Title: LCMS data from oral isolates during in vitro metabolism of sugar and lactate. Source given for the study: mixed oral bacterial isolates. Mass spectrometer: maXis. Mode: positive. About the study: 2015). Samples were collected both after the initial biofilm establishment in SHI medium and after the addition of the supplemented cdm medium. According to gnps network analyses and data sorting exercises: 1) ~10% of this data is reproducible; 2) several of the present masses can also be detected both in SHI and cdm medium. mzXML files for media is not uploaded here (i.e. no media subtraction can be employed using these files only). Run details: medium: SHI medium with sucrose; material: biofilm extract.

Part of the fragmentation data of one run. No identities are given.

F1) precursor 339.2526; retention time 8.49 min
<pre>
135.005|10
169.016|10
181.932|13
198.967|11
265.131|15
275.118|11
329.981|10
337.104|28
337.273|22
339.249|100
</pre>

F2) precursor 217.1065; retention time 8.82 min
<pre>
91.022|11
111.976|11
145.102|10
174.991|10
176.949|10
186.116|11
195.115|12
213.099|11
213.126|12
217.105|100
</pre>

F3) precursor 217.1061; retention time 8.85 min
<pre>
97.993|9
114.965|7
158.993|7
172.096|8
176.949|7
177.002|9
192.110|11
195.120|12
205.005|10
217.105|100
</pre>

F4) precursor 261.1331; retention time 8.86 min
<pre>
107.045|11
142.977|10
163.042|18
165.977|12
180.962|11
184.981|9
207.014|10
214.919|9
237.055|11
261.130|100
</pre>

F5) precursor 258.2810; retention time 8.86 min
<pre>
119.012|19
128.987|17
140.119|16
149.046|19
166.976|18
196.892|18
215.921|20
218.179|18
222.008|16
258.279|100
</pre>

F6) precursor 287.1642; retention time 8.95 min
<pre>
108.056|13
128.987|13
135.010|14
168.983|12
173.137|12
231.139|13
244.260|15
247.168|13
253.120|13
287.161|100
</pre>

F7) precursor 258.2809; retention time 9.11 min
<pre>
107.969|18
142.126|20
158.933|16
161.098|15
164.154|14
196.867|16
209.028|16
233.130|16
238.940|14
258.277|100
</pre>

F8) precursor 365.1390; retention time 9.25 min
<pre>
99.080|7
271.191|7
274.963|9
298.931|6
312.955|9
317.194|8
321.126|11
351.292|9
353.094|8
365.137|100
</pre>

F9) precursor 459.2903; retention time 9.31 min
<pre>
105.065|21
156.992|16
168.972|18
192.102|16
332.147|16
339.295|27
357.381|19
395.975|18
401.238|28
419.256|100
</pre>

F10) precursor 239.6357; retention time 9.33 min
<pre>
122.910|54
131.009|74
134.977|78
146.995|63
154.066|72
174.899|72
198.961|58
204.154|88
207.014|100
209.100|91
</pre>

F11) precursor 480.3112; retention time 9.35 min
<pre>
104.110|96
125.020|82
174.084|90
184.073|74
314.217|83
374.951|83
396.866|100
430.207|92
441.128|81
478.317|74
</pre>

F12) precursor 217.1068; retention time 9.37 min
<pre>
94.915|9
153.028|10
157.899|11
167.045|13
173.086|11
176.971|11
178.957|11
192.999|11
198.148|9
217.104|100
</pre>

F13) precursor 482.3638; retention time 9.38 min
<pre>
104.107|16
125.001|18
178.116|9
184.073|17
242.283|9
305.856|9
401.379|10
427.965|9
464.361|9
482.357|100
</pre>

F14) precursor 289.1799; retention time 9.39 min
<pre>
107.082|9
131.919|10
178.066|13
185.094|10
187.150|12
240.107|11
266.921|12
281.146|9
287.313|16
289.177|100
</pre>

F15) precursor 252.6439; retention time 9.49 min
<pre>
118.920|65
134.938|20
136.930|100
154.941|63
166.935|16
192.182|22
195.103|18
211.033|17
220.123|19
233.191|20
</pre>

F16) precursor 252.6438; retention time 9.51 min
<pre>
102.928|14
118.921|52
136.931|100
154.940|54
162.948|14
172.953|25
192.954|14
210.966|13
216.985|18
244.133|13
</pre>

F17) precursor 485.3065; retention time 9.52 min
<pre>
136.929|17
145.997|20
365.304|26
427.252|13
445.266|100
461.234|45
462.237|10
463.783|10
479.245|21
485.304|28
</pre>

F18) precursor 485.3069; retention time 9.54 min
<pre>
136.932|14
365.303|26
427.258|23
443.227|12
445.267|100
446.271|14
461.235|57
462.237|27
479.242|13
485.302|41
</pre>

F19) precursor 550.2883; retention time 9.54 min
<pre>
150.130|38
161.967|40
192.961|21
443.221|63
461.237|81
479.243|48
480.265|26
504.275|100
505.274|32
506.261|26
</pre>

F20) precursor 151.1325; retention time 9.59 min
<pre>
120.081|12
134.096|40
135.104|100
136.107|14
151.130|28
</pre>

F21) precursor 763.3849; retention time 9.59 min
<pre>
203.043|10
221.056|11
321.141|19
322.145|8
365.137|8
366.143|9
421.232|100
422.237|31
460.343|6
532.795|14
</pre>

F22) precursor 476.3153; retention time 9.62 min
<pre>
120.965|41
134.998|35
245.148|42
353.296|52
381.110|36
392.986|38
415.258|36
433.266|100
436.829|38
447.218|38
</pre>

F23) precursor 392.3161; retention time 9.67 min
<pre>
114.030|11
149.025|11
235.104|10
244.046|14
279.157|11
313.956|12
339.998|12
349.011|10
367.190|10
392.313|100
</pre>

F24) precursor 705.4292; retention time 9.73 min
<pre>
127.073|9
144.076|8
346.209|12
365.134|100
366.139|16
389.290|8
399.829|8
611.928|10
661.394|9
705.422|53
</pre>

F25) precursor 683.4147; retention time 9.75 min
<pre>
172.112|87
177.115|100
341.212|92
342.213|86
371.155|67
503.895|76
549.643|83
603.900|80
605.745|67
645.000|81
</pre>

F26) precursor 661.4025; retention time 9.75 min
<pre>
206.093|22
341.211|100
342.217|47
357.035|22
362.910|80
364.235|21
364.909|27
418.255|29
628.870|24
654.433|24
</pre>

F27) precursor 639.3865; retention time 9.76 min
<pre>
274.947|22
289.132|23
338.118|24
341.207|71
342.213|41
561.869|22
582.357|24
595.692|24
636.921|25
639.381|100
</pre>

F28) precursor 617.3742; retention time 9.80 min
<pre>
149.949|24
313.215|24
321.233|31
412.058|27
455.993|25
539.997|31
558.188|28
602.038|25
615.382|29
617.371|100
</pre>

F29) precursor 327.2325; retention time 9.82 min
<pre>
156.091|17
160.985|17
200.117|14
285.280|16
286.307|36
292.082|15
293.219|19
325.136|17
325.214|32
327.228|100
</pre>

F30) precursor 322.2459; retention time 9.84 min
<pre>
95.091|61
100.995|58
140.980|55
144.093|63
189.047|78
189.175|73
243.067|57
263.240|67
301.220|60
303.228|100
</pre>

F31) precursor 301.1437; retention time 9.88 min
<pre>
136.930|9
137.015|9
140.914|11
165.091|9
228.971|10
237.052|10
245.073|9
258.280|23
294.956|10
301.141|100
</pre>

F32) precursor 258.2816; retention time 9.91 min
<pre>
118.921|7
131.002|7
145.996|8
165.073|7
167.025|7
185.154|6
204.971|6
217.130|9
220.977|6
258.279|100
</pre>

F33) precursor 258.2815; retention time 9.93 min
<pre>
133.046|7
147.121|7
209.985|9
212.156|7
219.109|7
223.056|8
237.122|8
250.931|6
256.302|10
258.278|100
</pre>

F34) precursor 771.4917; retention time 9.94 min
<pre>
158.971|11
206.945|12
246.102|11
391.366|11
418.963|11
534.883|11
546.335|11
644.018|11
752.042|12
771.486|100
</pre>

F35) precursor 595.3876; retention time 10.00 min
<pre>
256.822|12
267.865|13
275.138|14
397.885|11
399.821|12
470.829|12
520.332|12
535.785|11
571.168|12
595.380|100
</pre>

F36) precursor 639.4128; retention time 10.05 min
<pre>
200.097|5
232.132|4
288.146|4
327.228|16
343.231|4
375.198|5
375.962|4
553.289|10
609.041|4
639.408|100
</pre>

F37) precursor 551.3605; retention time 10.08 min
<pre>
155.068|5
156.075|5
169.086|5
169.923|5
287.157|4
289.157|5
387.917|4
465.246|11
485.723|4
551.354|100
</pre>

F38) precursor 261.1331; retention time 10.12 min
<pre>
185.075|6
198.942|7
203.141|13
222.178|8
223.172|5
227.084|8
240.135|6
259.113|15
259.284|15
261.131|100
</pre>

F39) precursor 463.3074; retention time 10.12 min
<pre>
112.048|8
155.019|9
156.074|8
171.067|16
186.084|9
305.866|8
350.999|9
433.251|9
444.747|10
463.301|100
</pre>

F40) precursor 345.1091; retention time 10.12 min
<pre>
133.028|11
156.137|24
157.137|14
166.092|9
286.315|11
298.962|10
305.233|13
343.229|15
343.382|12
345.106|100
</pre>

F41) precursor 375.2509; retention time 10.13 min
<pre>
110.108|16
181.012|17
184.080|19
290.099|18
326.345|19
327.349|19
331.154|16
332.945|17
370.969|15
375.251|100
</pre>

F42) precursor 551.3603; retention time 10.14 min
<pre>
171.061|2
174.049|2
216.094|2
218.073|2
268.064|2
288.156|2
425.210|2
465.243|4
476.951|1
551.354|100
</pre>

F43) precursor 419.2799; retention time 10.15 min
<pre>
135.002|9
232.098|9
245.157|10
292.160|8
312.800|11
314.061|10
336.955|8
361.289|8
407.024|8
419.277|100
</pre>

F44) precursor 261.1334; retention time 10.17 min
<pre>
138.967|6
152.888|5
162.049|6
167.056|7
177.031|7
203.115|5
240.127|7
243.092|6
259.288|11
261.131|100
</pre>

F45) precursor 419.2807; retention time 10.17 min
<pre>
125.000|4
162.904|4
242.940|4
293.137|7
333.165|5
346.420|5
354.209|4
374.146|4
390.272|5
419.277|100
</pre>

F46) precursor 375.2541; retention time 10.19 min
<pre>
184.951|39
188.921|38
240.132|39
288.900|37
325.126|40
326.336|100
330.991|44
340.949|37
349.003|50
356.356|42
</pre>

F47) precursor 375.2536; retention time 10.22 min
<pre>
209.115|5
255.997|5
299.960|5
326.351|5
327.362|5
335.393|5
336.207|6
344.297|5
349.885|6
375.250|100
</pre>

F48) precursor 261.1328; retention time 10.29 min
<pre>
118.917|4
154.939|6
171.989|4
220.099|5
221.964|3
222.180|5
228.107|7
259.284|16
261.131|100
</pre>

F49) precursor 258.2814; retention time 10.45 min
<pre>
117.090|10
150.025|12
194.904|13
215.196|14
216.193|11
228.923|11
239.149|10
245.098|13
256.261|11
258.279|100
</pre>

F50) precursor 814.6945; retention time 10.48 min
<pre>
124.999|12
184.072|100
185.078|9
383.158|7
419.187|7
515.139|8
581.867|7
682.397|7
693.856|8
814.683|13
</pre>

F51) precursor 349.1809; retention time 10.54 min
<pre>
135.010|8
202.039|7
214.931|9
215.091|7
251.855|8
296.976|10
304.896|9
326.189|10
334.276|9
349.180|100
</pre>

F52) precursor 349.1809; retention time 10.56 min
<pre>
84.955|7
119.086|8
184.078|8
185.086|9
193.960|8
203.047|7
337.003|8
345.074|9
347.184|8
349.179|100
</pre>

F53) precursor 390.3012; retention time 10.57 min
<pre>
115.960|9
187.918|8
231.944|11
255.138|10
275.928|8
337.218|9
339.998|10
349.000|10
379.761|8
390.298|100
</pre>

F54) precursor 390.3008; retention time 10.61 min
<pre>
149.022|6
184.075|6
212.949|6
242.981|7
262.250|5
303.182|7
324.893|6
339.002|7
370.755|7
390.297|100
</pre>

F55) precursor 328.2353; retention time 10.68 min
<pre>
95.086|16
135.000|15
192.947|18
199.144|14
252.938|18
273.974|18
275.706|18
285.278|20
286.307|97
328.235|100
</pre>

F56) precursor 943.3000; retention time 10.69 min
<pre>
226.944|9
322.154|11
322.271|100
323.272|38
324.278|11
499.962|9
518.967|9
598.118|9
624.566|9
644.009|29
</pre>

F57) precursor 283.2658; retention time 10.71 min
<pre>
139.049|79
148.995|52
163.153|59
166.984|84
177.119|85
187.180|66
247.998|86
248.248|54
269.120|64
283.264|100
</pre>

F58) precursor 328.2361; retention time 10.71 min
<pre>
115.057|23
186.228|29
187.150|30
188.915|26
286.307|100
287.306|40
293.086|26
297.137|24
321.722|24
328.231|74
</pre>

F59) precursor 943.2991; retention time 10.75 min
<pre>
322.270|100
323.272|18
324.276|7
324.298|7
325.223|4
465.224|4
543.984|4
644.012|14
645.012|5
807.638|4
</pre>

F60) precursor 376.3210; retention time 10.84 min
<pre>
135.007|5
143.878|5
144.078|6
220.182|7
268.853|5
328.227|6
331.237|5
336.882|6
357.216|5
376.320|100
</pre>

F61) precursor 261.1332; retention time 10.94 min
<pre>
91.060|8
145.098|5
148.110|5
203.139|15
222.182|5
230.183|6
253.139|7
259.123|7
259.281|9
261.131|100
</pre>

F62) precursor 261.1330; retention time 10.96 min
<pre>
91.054|3
125.990|4
135.002|3
203.146|3
205.134|3
217.964|5
222.180|2
258.275|4
259.281|10
261.131|100
</pre>

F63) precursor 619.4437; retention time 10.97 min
<pre>
288.929|16
290.926|19
351.957|20
393.971|61
415.975|19
455.990|21
475.992|18
477.985|37
540.004|100
558.011|46
</pre>

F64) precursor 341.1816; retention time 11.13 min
<pre>
110.978|11
153.019|11
159.117|11
163.070|11
187.946|13
270.032|12
298.904|11
300.927|11
303.229|19
341.179|100
</pre>

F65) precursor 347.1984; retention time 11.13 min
<pre>
109.068|26
110.976|34
147.114|28
156.136|27
157.140|26
263.192|26
303.182|24
309.219|31
345.103|100
345.157|39
</pre>

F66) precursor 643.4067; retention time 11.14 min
<pre>
183.034|9
241.070|9
265.263|8
341.179|100
342.181|29
343.206|8
359.184|16
360.194|11
567.071|9
641.501|9
</pre>

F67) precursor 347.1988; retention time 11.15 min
<pre>
135.003|10
156.133|15
184.072|9
226.134|9
286.313|25
307.203|13
309.216|8
315.025|9
345.269|10
347.194|100
</pre>

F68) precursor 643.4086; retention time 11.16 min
<pre>
173.071|17
294.164|16
315.234|17
341.178|100
342.181|23
416.966|17
558.163|18
565.702|18
584.111|17
602.121|16
</pre>

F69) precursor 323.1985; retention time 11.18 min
<pre>
95.086|86
109.097|70
169.159|69
171.038|84
203.850|74
210.161|69
255.055|100
273.227|88
278.091|82
303.227|82
</pre>

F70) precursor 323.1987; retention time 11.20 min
<pre>
131.004|6
156.136|6
173.129|7
277.096|7
279.245|6
284.224|6
303.190|6
307.250|7
321.169|7
323.196|100
</pre>

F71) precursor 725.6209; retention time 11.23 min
<pre>
220.939|10
352.324|10
374.303|100
375.306|19
464.924|9
466.250|8
585.199|8
677.964|8
696.254|9
723.962|9
</pre>

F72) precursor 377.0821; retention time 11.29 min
<pre>
145.100|5
150.940|4
156.136|4
186.030|4
317.172|4
335.182|4
338.993|4
374.302|7
375.305|13
377.079|100
</pre>

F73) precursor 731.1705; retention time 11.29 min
<pre>
156.137|6
184.071|8
374.302|12
375.306|7
377.079|100
378.080|15
379.071|12
589.557|4
591.554|5
606.834|3
</pre>

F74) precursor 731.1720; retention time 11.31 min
<pre>
184.070|6
311.246|5
374.304|15
375.297|5
377.079|100
378.079|26
379.071|15
416.998|5
589.552|8
590.569|6
</pre>

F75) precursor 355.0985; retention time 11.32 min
<pre>
113.078|13
156.139|100
157.145|12
225.919|15
295.189|13
308.283|12
311.313|12
336.298|18
353.258|13
353.322|17
</pre>

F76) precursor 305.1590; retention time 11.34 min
<pre>
132.991|10
177.122|9
190.066|10
193.899|11
264.194|12
269.081|12
287.233|10
289.164|15
303.223|12
305.158|100
</pre>

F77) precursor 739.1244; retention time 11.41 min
<pre>
115.108|11
116.053|46
172.114|100
173.120|38
400.717|11
401.023|63
402.026|27
403.022|17
675.846|11
739.114|90
</pre>

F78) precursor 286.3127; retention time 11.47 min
<pre>
111.119|3
147.126|4
210.891|3
212.029|4
228.147|3
236.963|3
268.256|4
268.297|8
269.231|4
286.310|100
</pre>

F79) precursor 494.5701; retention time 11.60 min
<pre>
135.010|15
167.996|12
173.079|10
289.909|13
310.306|11
411.998|14
413.312|11
454.224|13
462.870|14
494.569|100
</pre>

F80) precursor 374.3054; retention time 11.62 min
<pre>
173.017|15
174.136|15
184.962|19
201.126|15
209.083|16
269.970|21
338.166|20
339.004|21
348.023|15
374.302|100
</pre>

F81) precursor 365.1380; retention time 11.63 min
<pre>
119.017|38
170.027|39
176.027|38
180.996|42
250.263|39
299.127|35
341.228|38
361.233|47
363.282|37
365.136|100
</pre>

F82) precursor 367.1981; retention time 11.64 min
<pre>
105.005|13
109.101|14
135.114|16
147.115|18
161.130|15
197.049|12
209.047|11
329.244|18
365.134|18
367.196|100
</pre>

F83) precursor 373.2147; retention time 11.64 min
<pre>
122.104|4
127.114|4
161.136|5
329.239|4
330.257|4
338.005|4
349.000|6
355.949|4
371.361|5
373.212|100
</pre>

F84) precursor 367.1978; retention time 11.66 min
<pre>
105.070|17
119.085|14
135.116|17
147.116|20
159.118|17
161.135|14
179.042|18
321.130|16
365.133|20
367.193|100
</pre>

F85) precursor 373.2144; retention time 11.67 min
<pre>
93.069|7
147.118|6
211.105|7
242.054|6
243.937|6
262.089|6
330.106|7
371.182|6
371.357|9
373.210|100
</pre>

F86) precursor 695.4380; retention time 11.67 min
<pre>
163.151|13
367.195|100
368.200|52
369.231|17
373.211|12
424.887|12
449.836|12
487.048|10
636.203|11
693.479|15
</pre>

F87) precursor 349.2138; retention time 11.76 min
<pre>
145.103|5
203.143|4
309.215|15
310.211|5
311.675|4
327.231|7
329.232|4
343.205|5
344.202|5
349.211|100
</pre>

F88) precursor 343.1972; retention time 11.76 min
<pre>
110.977|16
111.981|9
181.015|10
196.998|10
197.068|10
207.140|16
211.066|22
250.249|10
287.237|13
343.194|100
</pre>

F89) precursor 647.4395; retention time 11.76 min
<pre>
115.055|4
232.132|4
343.194|100
344.198|30
345.200|7
349.213|7
361.205|23
362.215|8
644.018|12
645.011|8
</pre>

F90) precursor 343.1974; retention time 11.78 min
<pre>
121.097|11
147.116|7
161.098|8
166.062|8
177.159|7
184.073|10
211.062|11
235.174|10
305.248|20
343.195|100
</pre>

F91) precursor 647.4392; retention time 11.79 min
<pre>
327.213|4
328.222|4
343.194|100
344.199|31
345.198|5
361.206|20
362.208|10
363.212|7
645.007|4
647.432|5
</pre>

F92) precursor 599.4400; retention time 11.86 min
<pre>
158.069|4
177.116|4
279.134|4
304.222|6
305.219|4
319.193|83
320.197|13
337.205|100
338.207|35
355.213|12
</pre>

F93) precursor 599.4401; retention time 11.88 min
<pre>
286.308|12
297.277|7
307.256|3
319.193|57
320.197|16
321.192|5
337.204|100
338.209|22
355.219|5
583.446|4
</pre>

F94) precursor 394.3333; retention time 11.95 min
<pre>
132.102|20
174.136|19
186.114|18
225.052|19
303.175|19
350.299|37
351.306|31
360.235|21
392.233|20
394.329|100
</pre>

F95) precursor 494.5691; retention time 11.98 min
<pre>
91.052|11
106.071|9
132.082|10
166.049|10
223.121|9
243.278|9
425.301|11
451.229|9
492.320|13
494.563|100
</pre>

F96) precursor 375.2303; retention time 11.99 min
<pre>
153.975|5
204.080|6
284.184|8
303.199|6
305.299|6
307.127|5
326.743|7
373.180|5
373.227|6
375.227|100
</pre>

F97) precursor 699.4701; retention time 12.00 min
<pre>
155.009|11
184.073|11
226.952|11
227.000|12
353.247|19
369.207|100
370.210|33
376.232|13
376.320|41
388.229|11
</pre>

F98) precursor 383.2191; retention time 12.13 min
<pre>
116.051|34
118.047|13
129.044|14
136.933|12
172.117|79
175.125|13
177.042|14
197.997|14
381.271|12
383.215|100
</pre>

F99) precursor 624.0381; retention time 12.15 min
<pre>
291.938|4
393.970|7
413.975|5
415.970|6
455.985|5
475.991|4
477.993|4
540.006|19
558.018|6
622.029|100
</pre>

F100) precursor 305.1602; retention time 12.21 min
<pre>
109.102|11
121.102|13
124.087|11
133.103|14
135.003|11
145.103|11
149.134|12
205.160|12
289.248|11
305.158|100
</pre>

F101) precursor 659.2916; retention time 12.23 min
<pre>
135.005|7
157.145|7
173.074|7
254.944|8
350.299|7
351.223|10
369.212|6
551.843|7
615.473|6
659.288|100
</pre>

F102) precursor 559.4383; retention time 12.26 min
<pre>
102.090|12
103.088|7
240.258|8
256.265|100
258.270|13
286.275|8
301.214|10
398.342|7
521.909|9
559.433|81
</pre>

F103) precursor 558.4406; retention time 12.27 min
<pre>
102.091|7
103.094|4
231.253|7
254.991|4
256.264|100
257.268|19
258.267|4
555.299|4
556.495|5
558.437|71
</pre>

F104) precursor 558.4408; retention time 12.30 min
<pre>
137.010|11
173.076|12
216.103|6
256.263|100
257.267|18
258.280|7
362.933|6
537.506|6
556.434|7
558.437|83
</pre>

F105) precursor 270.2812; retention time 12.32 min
<pre>
109.093|8
119.087|13
131.082|7
133.106|7
135.003|12
142.081|8
149.131|8
199.147|8
258.119|7
270.280|100
</pre>

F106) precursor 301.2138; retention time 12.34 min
<pre>
131.107|8
156.091|8
222.225|9
239.241|24
240.240|13
257.249|12
258.252|44
259.258|8
285.211|8
301.211|100
</pre>

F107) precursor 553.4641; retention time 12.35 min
<pre>
252.269|12
257.244|14
264.267|11
295.196|15
301.211|100
313.200|14
413.338|13
414.338|14
550.628|15
553.457|88
</pre>

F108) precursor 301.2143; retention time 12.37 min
<pre>
96.088|9
207.088|9
239.238|14
240.239|32
257.247|14
258.251|45
275.257|11
276.255|24
299.237|11
301.211|100
</pre>

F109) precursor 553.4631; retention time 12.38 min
<pre>
117.962|16
265.269|16
295.199|16
301.209|100
331.218|22
404.331|16
537.510|23
550.629|25
551.632|27
553.458|79
</pre>

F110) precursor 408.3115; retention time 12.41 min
<pre>
150.089|19
184.076|59
206.147|17
221.173|64
236.161|44
250.177|100
251.181|23
264.271|35
266.174|32
362.300|20
</pre>

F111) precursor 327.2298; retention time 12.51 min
<pre>
136.118|7
139.114|7
152.148|7
248.244|12
265.255|8
266.254|9
284.293|10
286.311|9
287.313|11
327.228|100
</pre>

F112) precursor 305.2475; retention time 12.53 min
<pre>
91.054|21
135.079|26
146.102|18
177.125|22
195.159|19
254.220|18
259.191|20
261.162|27
300.009|18
305.244|100
</pre>

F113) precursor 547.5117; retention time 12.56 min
<pre>
128.956|7
172.091|6
172.111|7
173.078|100
173.121|11
174.078|8
194.993|6
242.838|8
387.299|7
545.360|8
</pre>

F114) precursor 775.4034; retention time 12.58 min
<pre>
116.051|40
172.115|82
173.114|4
184.072|13
399.192|100
400.193|30
401.188|20
402.195|5
772.494|5
773.625|5
</pre>

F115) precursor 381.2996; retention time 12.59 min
<pre>
172.112|7
173.125|4
184.075|5
246.177|4
282.981|4
339.183|14
339.208|5
341.177|5
359.197|4
381.296|100
</pre>

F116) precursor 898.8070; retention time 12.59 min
<pre>
153.129|9
172.115|16
317.216|10
522.598|100
523.600|67
524.669|9
657.630|9
895.618|10
895.736|15
896.725|13
</pre>

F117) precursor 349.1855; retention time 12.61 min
<pre>
184.083|8
295.134|7
303.227|11
306.277|15
307.285|8
318.173|9
347.164|8
347.251|8
347.303|9
349.184|100
</pre>

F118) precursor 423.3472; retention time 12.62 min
<pre>
131.091|9
132.098|13
157.085|9
173.003|8
177.002|9
184.074|16
189.159|10
310.302|10
385.249|9
423.342|100
</pre>
